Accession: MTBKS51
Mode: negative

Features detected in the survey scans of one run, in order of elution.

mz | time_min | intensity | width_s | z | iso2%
556.712 | 18.00 | 3.0e1 | 9 | - | -
118.944 | 18.00 | 1.5e1 | 9 | - | -
252.833 | 18.00 | 1.3e1 | 4 | - | -
451.784 | 18.01 | 3.9e1 | 4 | - | -
655.638 | 18.01 | 2.9e1 | 4 | - | -
817.573 | 18.01 | 2.8e1 | 7 | - | -
636.623 | 18.01 | 2.0e1 | 4 | - | -
320.801 | 18.01 | 1.9e1 | 4 | - | -
513.684 | 18.01 | 1.1e1 | 4 | - | -
554.717 | 18.02 | 5.6e1 | 11 | - | -
687.644 | 18.02 | 4.4e1 | 8 | - | -
421.784 | 18.02 | 4.0e1 | 3 | - | -
527.699 | 18.02 | 2.6e1 | 4 | - | -
145.882 | 18.02 | 1.6e1 | 3 | - | -
533.714 | 18.03 | 3.3e1 | 7 | - | -
790.557 | 18.03 | 2.6e1 | 6 | - | -
259.866 | 18.03 | 2.5e1 | 4 | - | -
510.731 | 18.03 | 2.1e1 | 4 | - | -
437.735 | 18.03 | 2.0e1 | 5 | - | -
564.690 | 18.03 | 2.0e1 | 7 | - | -
599.699 | 18.04 | 3.1e1 | 3 | - | -
640.656 | 18.04 | 2.6e1 | 4 | - | -
903.475 | 18.04 | 1.5e1 | 5 | - | -
703.609 | 18.05 | 3.3e1 | 4 | - | -
576.671 | 18.05 | 1.9e1 | 4 | - | -
188.940 | 18.05 | 1.6e1 | 4 | - | -
586.697 | 18.05 | 1.9e1 | 4 | - | -
655.622 | 18.05 | 1.9e1 | 4 | - | -
230.876 | 18.05 | 1.3e1 | 3 | - | -
523.719 | 18.06 | 3.2e1 | 7 | - | -
100.937 | 18.06 | 2.4e1 | 5 | - | -
936.510 | 18.06 | 2.0e1 | 3 | - | -
558.691 | 18.06 | 1.9e1 | 9 | - | -
892.472 | 18.06 | 1.5e1 | 6 | - | -
496.704 | 18.07 | 3.8e1 | 5 | - | -
291.802 | 18.07 | 1.8e1 | 3 | - | -
878.546 | 18.07 | 1.2e1 | 3 | - | -
306.788 | 18.07 | 9.0e0 | 6 | - | -
907.504 | 18.07 | 8.5e0 | 5 | - | -
714.618 | 18.08 | 3.1e1 | 4 | - | -
261.873 | 18.08 | 2.9e1 | 6 | - | -
105.937 | 18.08 | 1.6e1 | 12 | - | -
848.547 | 18.08 | 1.4e1 | 3 | - | -
505.717 | 18.08 | 1.2e1 | 3 | - | -
683.622 | 18.09 | 3.3e1 | 4 | - | -
576.657 | 18.09 | 2.3e1 | 5 | - | -
375.794 | 18.09 | 2.2e1 | 3 | - | -
190.878 | 18.09 | 2.2e1 | 6 | - | -
216.871 | 18.09 | 2.0e1 | 8 | - | -
743.566 | 18.09 | 1.8e1 | 3 | - | -
479.715 | 18.09 | 1.7e1 | 4 | - | -
688.641 | 18.09 | 1.6e1 | 4 | - | -
145.876 | 18.09 | 1.4e1 | 4 | - | -
219.873 | 18.10 | 2.4e1 | 6 | - | -
596.636 | 18.10 | 1.2e1 | 4 | - | -
525.711 | 18.11 | 5.3e1 | 8 | - | -
625.648 | 18.11 | 2.0e1 | 5 | - | -
593.663 | 18.11 | 1.0e1 | 4 | - | -
363.794 | 18.11 | 2.1e1 | 4 | - | -
617.639 | 18.11 | 1.4e1 | 4 | - | -
116.932 | 18.12 | 2.3e1 | 3 | - | -
775.573 | 18.12 | 1.7e1 | 4 | - | -
616.689 | 18.12 | 1.3e1 | 4 | - | -
152.897 | 18.13 | 3.3e1 | 12 | - | -
206.977 | 18.14 | 1.5e1 | 2 | - | -
104.928 | 18.14 | 8.1e0 | 5 | - | -
756.567 | 18.15 | 1.1e1 | 3 | - | -
420.788 | 18.16 | 3.8e1 | 9 | - | -
481.731 | 18.16 | 1.6e1 | 7 | - | -
460.730 | 18.16 | 1.0e1 | 6 | - | -
290.798 | 18.16 | 2.2e1 | 7 | - | -
675.608 | 18.16 | 1.4e1 | 5 | - | -
492.716 | 18.16 | 1.4e1 | 3 | - | -
188.927 | 18.16 | 9.5e0 | 4 | - | -
578.683 | 18.16 | 8.0e0 | 4 | - | -
699.640 | 18.17 | 1.1e1 | 4 | - | -
703.624 | 18.18 | 1.9e1 | 3 | - | -
557.691 | 18.18 | 1.3e1 | 5 | - | -
469.774 | 18.19 | 2.6e1 | 3 | - | -
451.726 | 18.19 | 1.4e1 | 5 | - | -
215.871 | 18.19 | 1.1e1 | 10 | - | -
332.811 | 18.20 | 1.4e1 | 4 | - | -
497.702 | 18.20 | 1.1e1 | 6 | - | -
297.830 | 18.20 | 7.1e0 | 5 | - | -
183.015 | 18.21 | 1.5e1 | 4 | - | -
186.878 | 18.21 | 1.0e1 | 5 | - | -
683.632 | 18.21 | 1.0e1 | 4 | - | -
130.884 | 18.21 | 8.1e0 | 4 | - | -
129.879 | 18.22 | 1.4e1 | 7 | - | -
582.694 | 18.22 | 1.4e1 | 6 | - | -
765.566 | 18.22 | 7.1e0 | 5 | - | -
156.896 | 18.22 | 6.1e0 | 6 | - | -
638.635 | 18.24 | 1.2e1 | 7 | - | -
839.529 | 18.24 | 5.1e0 | 5 | - | -
116.928 | 18.25 | 2.0e1 | 4 | - | -
827.523 | 18.25 | 8.1e0 | 3 | - | -
118.996 | 18.25 | 8.1e0 | 5 | - | -
174.950 | 18.25 | 5.1e0 | 3 | - | -
142.946 | 18.25 | 4.1e0 | 4 | - | -
469.779 | 18.26 | 2.9e1 | 6 | - | -
270.857 | 18.26 | 1.2e1 | 5 | - | -
160.897 | 18.27 | 1.2e1 | 4 | - | -
645.698 | 18.27 | 4.1e0 | 5 | - | -
379.781 | 18.27 | 2.0e1 | 4 | - | -
161.886 | 18.27 | 6.1e0 | 4 | - | -
535.721 | 18.27 | 6.1e0 | 5 | - | -
723.583 | 18.27 | 4.1e0 | 3 | - | -
523.726 | 18.28 | 1.3e1 | 9 | - | -
594.659 | 18.28 | 5.1e0 | 3 | - | -
517.716 | 18.28 | 4.1e0 | 2 | - | -
103.921 | 18.29 | 2.5e1 | 15 | - | -
568.715 | 18.29 | 1.2e1 | 4 | - | -
363.786 | 18.29 | 9.9e0 | 4 | - | -
158.891 | 18.29 | 9.1e0 | 3 | - | -
188.937 | 18.30 | 7.1e0 | 7 | - | -
510.707 | 18.30 | 5.1e0 | 4 | - | -
162.985 | 18.31 | 1.4e1 | 9 | - | -
537.711 | 18.32 | 8.9e0 | 5 | - | -
114.952 | 18.32 | 4.1e0 | 5 | - | -
152.900 | 18.33 | 2.4e1 | 5 | - | -
190.875 | 18.33 | 1.2e1 | 6 | - | -
443.794 | 18.33 | 4.1e0 | 8 | - | -
114.945 | 18.33 | 4.1e0 | 5 | - | -
150.915 | 18.34 | 1.5e1 | 3 | - | -
101.945 | 18.34 | 1.1e1 | 7 | - | -
118.943 | 18.34 | 6.1e0 | 2 | - | -
206.972 | 18.35 | 1.3e1 | 6 | - | -
105.938 | 18.36 | 1.4e1 | 4 | - | -
716.610 | 18.36 | 1.0e1 | 5 | - | -
640.635 | 18.36 | 6.1e0 | 3 | - | -
134.872 | 18.37 | 5.1e0 | 4 | - | -
350.850 | 18.38 | 8.1e0 | 6 | - | -
262.859 | 18.38 | 3.8e1 | 6 | - | -
100.932 | 18.39 | 1.3e1 | 5 | - | -
150.916 | 18.39 | 1.1e1 | 6 | - | -
613.675 | 18.39 | 1.0e1 | 7 | - | -
307.853 | 18.40 | 3.7e1 | 8 | - | -
615.720 | 18.40 | 1.2e1 | 5 | - | -
423.755 | 18.40 | 9.1e0 | 5 | - | -
206.970 | 18.41 | 1.6e1 | 3 | - | -
379.776 | 18.41 | 1.1e1 | 7 | - | -
455.739 | 18.42 | 7.3e0 | 4 | - | -
435.741 | 18.42 | 6.1e0 | 4 | - | -
104.928 | 18.42 | 5.1e0 | 5 | - | -
177.865 | 18.43 | 3.0e0 | 4 | - | -
180.899 | 18.45 | 1.1e1 | 6 | - | -
353.858 | 18.45 | 5.1e0 | 4 | - | -
190.926 | 18.46 | 4.2e1 | 5 | - | -
217.861 | 18.46 | 3.1e1 | 7 | - | -
687.624 | 18.46 | 5.0e0 | 4 | - | -
118.942 | 18.46 | 4.1e0 | 3 | - | -
157.935 | 18.46 | 3.0e0 | 5 | - | -
206.976 | 18.47 | 2.2e1 | 8 | - | -
218.872 | 18.47 | 2.1e1 | 4 | - | -
116.930 | 18.47 | 1.7e1 | 12 | - | -
584.698 | 18.47 | 6.1e0 | 2 | - | -
163.936 | 18.47 | 3.0e0 | 4 | - | -
174.883 | 18.48 | 2.0e1 | 3 | - | -
129.884 | 18.49 | 1.2e1 | 5 | - | -
136.910 | 18.49 | 5.2e0 | 6 | - | -
151.926 | 18.49 | 4.1e0 | 9 | - | -
424.779 | 18.49 | 1.4e1 | 4 | - | -
219.865 | 18.49 | 6.1e0 | 5 | - | -
658.637 | 18.49 | 4.1e0 | 4 | - | -
451.788 | 18.50 | 9.5e0 | 4 | - | -
187.937 | 18.50 | 3.0e0 | 4 | - | -
159.893 | 18.51 | 1.1e1 | 6 | - | -
164.897 | 18.51 | 1.1e1 | 5 | - | -
156.899 | 18.51 | 9.9e0 | 5 | - | -
421.792 | 18.51 | 7.1e0 | 2 | - | -
210.954 | 18.51 | 5.1e0 | 4 | - | -
114.948 | 18.52 | 7.1e0 | 4 | - | -
306.854 | 18.52 | 4.1e0 | 4 | - | -
152.903 | 18.53 | 1.4e1 | 3 | - | -
100.950 | 18.53 | 8.0e0 | 3 | - | -
534.742 | 18.53 | 5.1e0 | 6 | - | -
543.761 | 18.53 | 4.1e0 | 3 | - | -
307.859 | 18.54 | 3.1e1 | 6 | - | -
183.016 | 18.54 | 1.9e1 | 10 | - | -
642.676 | 18.54 | 4.1e0 | 3 | - | -
259.873 | 18.54 | 4.1e0 | 7 | - | -
607.680 | 18.54 | 2.0e0 | 5 | - | -
453.777 | 18.55 | 1.6e1 | 9 | - | -
101.942 | 18.55 | 9.1e0 | 7 | - | -
512.747 | 18.55 | 7.1e0 | 4 | - | -
162.895 | 18.56 | 1.7e1 | 3 | - | -
118.949 | 18.56 | 4.8e0 | 5 | - | -
267.839 | 18.56 | 4.1e0 | 5 | - | -
761.652 | 18.56 | 3.0e0 | 5 | - | -
631.727 | 18.56 | 2.0e0 | 7 | - | -
440.823 | 18.57 | 6.1e0 | 3 | - | -
138.013 | 18.58 | 4.1e0 | 4 | - | -
667.621 | 18.58 | 2.0e0 | 3 | - | -
334.782 | 18.59 | 1.0e1 | 5 | - | -
235.925 | 18.59 | 6.1e0 | 4 | - | -
308.860 | 18.59 | 6.1e0 | 3 | - | -
145.881 | 18.59 | 5.8e0 | 5 | - | -
465.763 | 18.59 | 3.0e0 | 6 | - | -
569.701 | 18.59 | 2.0e0 | 5 | - | -
150.915 | 18.60 | 1.4e1 | 6 | - | -
160.895 | 18.60 | 1.0e1 | 4 | - | -
132.865 | 18.60 | 4.1e0 | 7 | - | -
178.978 | 18.60 | 1.3e1 | 7 | - | -
116.928 | 18.60 | 1.3e1 | 13 | - | -
566.628 | 18.60 | 2.0e0 | 4 | - | -
104.935 | 18.62 | 6.1e0 | 4 | - | -
231.881 | 18.62 | 2.0e0 | 4 | - | -
161.895 | 18.63 | 9.1e0 | 5 | - | -
640.643 | 18.63 | 6.1e0 | 3 | - | -
171.875 | 18.63 | 4.1e0 | 4 | - | -
565.726 | 18.63 | 2.0e0 | 2 | - | -
260.871 | 18.63 | 2.0e0 | 5 | - | -
156.894 | 18.64 | 1.2e1 | 7 | - | -
375.795 | 18.64 | 4.1e0 | 4 | - | -
347.800 | 18.65 | 6.4e0 | 6 | - | -
145.933 | 18.65 | 1.6e1 | 9 | - | -
301.808 | 18.65 | 3.0e0 | 4 | - | -
164.901 | 18.66 | 8.1e0 | 4 | - | -
130.890 | 18.66 | 6.1e0 | 5 | - | -
115.922 | 18.67 | 5.1e0 | 2 | - | -
343.797 | 18.67 | 3.2e0 | 5 | - | -
263.869 | 18.68 | 2.3e1 | 4 | - | -
278.857 | 18.68 | 4.3e0 | 4 | - | -
480.766 | 18.68 | 3.0e0 | 4 | - | -
116.931 | 18.69 | 1.4e1 | 5 | - | -
492.703 | 18.69 | 4.1e0 | 5 | - | -
129.937 | 18.69 | 4.1e0 | 3 | - | -
162.982 | 18.70 | 1.6e1 | 14 | - | -
150.922 | 18.70 | 1.0e1 | 5 | - | -
183.019 | 18.71 | 1.4e1 | 4 | - | -
134.991 | 18.71 | 1.3e1 | 16 | - | -
466.778 | 18.71 | 3.0e0 | 5 | - | -
144.895 | 18.71 | 3.0e0 | 3 | - | -
152.897 | 18.71 | 1.4e1 | 7 | - | -
600.646 | 18.71 | 3.0e0 | 5 | - | -
530.674 | 18.71 | 2.0e0 | 4 | - | -
164.896 | 18.72 | 1.5e1 | 3 | - | -
176.848 | 18.72 | 5.1e0 | 4 | - | -
138.010 | 18.72 | 4.1e0 | 9 | - | -
143.898 | 18.72 | 3.0e0 | 3 | - | -
128.927 | 18.73 | 3.0e0 | 4 | - | -
104.931 | 18.73 | 3.0e0 | 5 | - | -
263.872 | 18.74 | 2.3e1 | 5 | - | -
103.920 | 18.74 | 1.4e1 | 6 | - | -
118.995 | 18.74 | 1.1e1 | 16 | - | -
129.879 | 18.74 | 8.1e0 | 3 | - | -
416.786 | 18.74 | 5.1e0 | 3 | - | -
174.878 | 18.75 | 1.8e1 | 6 | - | -
159.897 | 18.75 | 1.3e1 | 10 | - | -
178.980 | 18.75 | 1.2e1 | 3 | - | -
480.735 | 18.75 | 5.7e0 | 4 | - | -
618.698 | 18.75 | 2.0e0 | 7 | - | -
334.776 | 18.76 | 6.1e0 | 4 | - | -
159.893 | 18.76 | 1.0e1 | 6 | - | -
339.798 | 18.76 | 4.1e0 | 3 | - | -
142.946 | 18.76 | 3.0e0 | 7 | - | -
183.012 | 18.78 | 1.8e1 | 6 | - | -
234.919 | 18.78 | 7.1e0 | 2 | - | -
114.946 | 18.78 | 4.1e0 | 6 | - | -
144.969 | 18.78 | 3.0e0 | 5 | - | -
363.824 | 18.78 | 3.0e0 | 4 | - | -
262.864 | 18.79 | 1.8e1 | 10 | - | -
229.023 | 18.80 | 1.0e1 | 4 | - | -
115.922 | 18.80 | 5.0e0 | 4 | - | -
104.927 | 18.80 | 4.1e0 | 6 | - | -
137.010 | 18.81 | 5.3e1 | 64 | - | -
172.863 | 18.81 | 6.1e0 | 5 | - | -
216.846 | 18.81 | 4.4e0 | 6 | - | -
196.867 | 18.81 | 3.4e0 | 2 | - | -
223.816 | 18.81 | 2.0e0 | 4 | - | -
162.982 | 18.82 | 2.0e1 | 17 | - | -
140.898 | 18.82 | 4.1e0 | 5 | - | -
103.922 | 18.82 | 1.3e1 | 4 | - | -
105.938 | 18.82 | 9.1e0 | 4 | - | -
165.906 | 18.82 | 6.1e0 | 7 | - | -
156.896 | 18.83 | 1.4e1 | 6 | - | -
158.895 | 18.83 | 7.5e0 | 4 | - | -
117.943 | 18.83 | 5.3e0 | 3 | - | -
134.988 | 18.84 | 2.5e1 | 7 | - | -
174.883 | 18.84 | 1.0e1 | 6 | - | -
263.865 | 18.85 | 2.4e1 | 6 | - | -
218.869 | 18.85 | 1.4e1 | 3 | - | -
129.889 | 18.85 | 5.1e0 | 5 | - | -
217.860 | 18.86 | 1.8e1 | 6 | - | -
130.894 | 18.86 | 5.1e0 | 5 | - | -
128.932 | 18.86 | 5.1e0 | 5 | - | -
206.974 | 18.87 | 2.5e1 | 9 | - | -
391.811 | 18.87 | 4.1e0 | 3 | - | -
316.879 | 18.87 | 3.0e0 | 4 | - | -
688.622 | 18.87 | 3.0e0 | 5 | - | -
326.847 | 18.88 | 4.1e0 | 3 | - | -
182.904 | 18.88 | 3.1e0 | 5 | - | -
100.936 | 18.89 | 6.0e0 | 3 | - | -
364.802 | 18.89 | 4.1e0 | 7 | - | -
183.016 | 18.90 | 1.8e1 | 5 | - | -
152.896 | 18.90 | 1.3e1 | 6 | - | -
465.779 | 18.90 | 3.0e0 | 4 | - | -
145.936 | 18.91 | 1.2e1 | 3 | - | -
118.989 | 18.91 | 1.2e1 | 3 | - | -
114.950 | 18.91 | 5.1e0 | 4 | - | -
157.935 | 18.92 | 4.1e0 | 3 | - | -
658.683 | 18.92 | 3.0e0 | 5 | - | -
424.772 | 18.93 | 8.1e0 | 2 | - | -
197.890 | 18.93 | 4.0e0 | 3 | - | -
233.930 | 18.93 | 2.0e0 | 3 | - | -
638.584 | 18.93 | 2.0e0 | 5 | - | -
101.945 | 18.94 | 1.0e1 | 6 | - | -
190.876 | 18.94 | 7.1e0 | 5 | - | -
420.781 | 18.94 | 7.1e0 | 4 | - | -
252.851 | 18.94 | 3.0e0 | 5 | - | -
289.778 | 18.94 | 3.0e0 | 4 | - | -
263.869 | 18.95 | 1.7e1 | 4 | - | -
469.774 | 18.95 | 1.2e1 | 6 | - | -
210.951 | 18.95 | 6.1e0 | 4 | - | -
180.974 | 18.95 | 4.1e0 | 3 | - | -
582.749 | 18.95 | 2.0e0 | 5 | - | -
226.880 | 18.95 | 2.0e0 | 5 | - | -
174.880 | 18.96 | 1.2e1 | 4 | - | -
147.897 | 18.97 | 3.0e0 | 6 | - | -
217.866 | 18.98 | 1.7e1 | 9 | - | -
160.890 | 18.98 | 1.3e1 | 8 | - | -
352.843 | 18.98 | 1.1e1 | 5 | - | -
180.901 | 18.98 | 8.1e0 | 6 | - | -
804.593 | 18.98 | 2.0e0 | 4 | - | -
190.929 | 18.99 | 3.1e1 | 30 | - | -
173.872 | 18.99 | 2.6e1 | 7 | - | -
183.018 | 18.99 | 1.8e1 | 4 | - | -
294.829 | 18.99 | 5.1e0 | 3 | - | -
152.901 | 19.01 | 7.1e0 | 4 | - | -
543.716 | 19.01 | 6.1e0 | 3 | - | -
164.895 | 19.02 | 7.1e0 | 5 | - | -
176.861 | 19.02 | 2.1e0 | 4 | - | -
134.986 | 19.03 | 1.7e1 | 4 | - | -
100.933 | 19.03 | 6.0e0 | 7 | - | -
115.924 | 19.03 | 5.1e0 | 4 | - | -
542.725 | 19.03 | 4.6e0 | 3 | - | -
319.798 | 19.03 | 2.0e0 | 4 | - | -
223.876 | 19.03 | 2.0e0 | 6 | - | -
103.922 | 19.04 | 1.3e1 | 6 | - | -
159.901 | 19.04 | 8.0e0 | 3 | - | -
180.973 | 19.04 | 3.0e0 | 4 | - | -
218.827 | 19.04 | 4.8e0 | 6 | - | -
144.907 | 19.04 | 4.1e0 | 4 | - | -
311.836 | 19.04 | 2.0e0 | 5 | - | -
112.986 | 19.05 | 4.1e0 | 3 | - | -
326.833 | 19.05 | 3.0e0 | 3 | - | -
601.654 | 19.05 | 2.0e0 | 4 | - | -
162.985 | 19.06 | 2.2e1 | 9 | - | -
162.897 | 19.06 | 2.0e1 | 4 | - | -
130.890 | 19.07 | 3.0e0 | 9 | - | -
118.995 | 19.09 | 1.2e1 | 7 | - | -
424.775 | 19.09 | 1.1e1 | 4 | - | -
150.919 | 19.09 | 7.6e0 | 10 | - | -
178.845 | 19.09 | 5.1e0 | 7 | - | -
183.013 | 19.10 | 1.5e1 | 3 | - | -
352.853 | 19.10 | 1.4e1 | 5 | - | -
138.014 | 19.10 | 4.1e0 | 2 | - | -
114.947 | 19.10 | 2.0e0 | 7 | - | -
159.891 | 19.11 | 1.1e1 | 3 | - | -
134.989 | 19.12 | 1.5e1 | 14 | - | -
142.950 | 19.13 | 4.1e0 | 4 | - | -
165.904 | 19.14 | 8.1e0 | 7 | - | -
151.917 | 19.14 | 6.1e0 | 4 | - | -
117.934 | 19.14 | 5.1e0 | 6 | - | -
312.811 | 19.14 | 2.0e0 | 3 | - | -
178.978 | 19.15 | 1.3e1 | 3 | - | -
261.867 | 19.15 | 2.0e0 | 5 | - | -
379.784 | 19.15 | 1.1e1 | 11 | - | -
161.895 | 19.15 | 8.1e0 | 7 | - | -
218.862 | 19.15 | 7.9e0 | 5 | - | -
148.901 | 19.16 | 4.1e0 | 5 | - | -
112.985 | 19.16 | 2.0e0 | 8 | - | -
197.893 | 19.17 | 3.8e0 | 4 | - | -
118.994 | 19.18 | 1.4e1 | 6 | - | -
101.941 | 19.18 | 6.1e0 | 4 | - | -
144.904 | 19.18 | 4.1e0 | 5 | - | -
102.951 | 19.19 | 3.2e1 | 5 | - | -
146.941 | 19.19 | 1.9e1 | 4 | - | -
118.998 | 19.19 | 9.8e0 | 9 | - | -
160.898 | 19.20 | 1.3e1 | 3 | - | -
156.894 | 19.20 | 1.1e1 | 10 | - | -
138.902 | 19.20 | 2.0e0 | 4 | - | -
152.899 | 19.20 | 1.0e1 | 7 | - | -
336.845 | 19.20 | 9.1e0 | 7 | - | -
125.871 | 19.20 | 3.0e0 | 4 | - | -
243.875 | 19.23 | 2.0e0 | 4 | - | -
173.874 | 19.24 | 2.4e1 | 9 | - | -
159.894 | 19.24 | 1.3e1 | 11 | - | -
210.952 | 19.24 | 7.6e0 | 4 | - | -
129.942 | 19.24 | 3.0e0 | 4 | - | -
492.746 | 19.25 | 2.0e0 | 5 | - | -
218.875 | 19.26 | 1.4e1 | 4 | - | -
112.993 | 19.26 | 5.7e0 | 5 | - | -
128.929 | 19.26 | 4.1e0 | 4 | - | -
379.793 | 19.26 | 7.1e0 | 4 | - | -
194.909 | 19.26 | 3.0e0 | 5 | - | -
482.773 | 19.27 | 3.0e0 | 5 | - | -
395.799 | 19.28 | 6.1e0 | 3 | - | -
162.894 | 19.29 | 1.7e1 | 4 | - | -
206.974 | 19.30 | 2.4e1 | 13 | - | -
